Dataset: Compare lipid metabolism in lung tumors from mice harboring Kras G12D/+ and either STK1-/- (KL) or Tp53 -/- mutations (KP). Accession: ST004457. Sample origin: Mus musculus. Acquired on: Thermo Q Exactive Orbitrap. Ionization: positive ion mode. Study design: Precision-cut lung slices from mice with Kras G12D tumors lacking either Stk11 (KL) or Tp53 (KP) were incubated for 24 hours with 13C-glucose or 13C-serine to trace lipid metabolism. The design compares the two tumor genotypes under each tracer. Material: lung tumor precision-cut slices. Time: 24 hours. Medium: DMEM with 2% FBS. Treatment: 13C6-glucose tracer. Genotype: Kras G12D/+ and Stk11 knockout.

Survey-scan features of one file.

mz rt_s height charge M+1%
860.616 747 3.8e6 1 58
798.640 747 3.2e6 - -
1492.075 747 2.0e6 1 88
774.574 747 1.9e6 - -
1476.136 747 1.6e6 1 77
1501.139 747 1.3e6 - -
1541.210 747 1.3e6 - -
1518.219 747 1.3e6 - -
1619.246 747 1.2e6 - -
1509.108 747 1.1e6 - -
780.554 747 9.4e5 - -
724.594 748 7.7e6 1 66
734.625 748 3.4e6 - -
1527.222 748 2.3e6 1 78
886.632 748 1.8e6 - -
826.654 748 1.8e6 - -
771.609 748 1.0e7 1 37
1512.096 748 4.9e6 1 93
790.536 748 3.1e6 1 47
1446.182 748 2.6e6 1 88
1444.072 748 1.9e6 - -
1489.179 748 1.8e6 - -
1442.097 748 1.8e6 - -
1516.205 748 1.7e6 - -
784.609 748 1.7e6 - -
804.661 748 1.4e6 - -
1450.122 748 1.2e6 1 88
589.482 748 1.2e6 - -
592.493 748 1.0e6 - -
763.634 748 9.4e5 - -
1479.157 749 8.1e6 1 83
1462.122 749 6.9e6 1 76
773.570 749 6.2e6 - -
1337.868 749 5.9e6 1 71
627.535 749 5.8e6 - -
1502.113 749 2.6e6 - -
603.535 749 2.5e6 - -
1538.197 749 1.5e6 - -
1596.250 749 1.3e6 - -
1446.085 749 1.0e6 - -
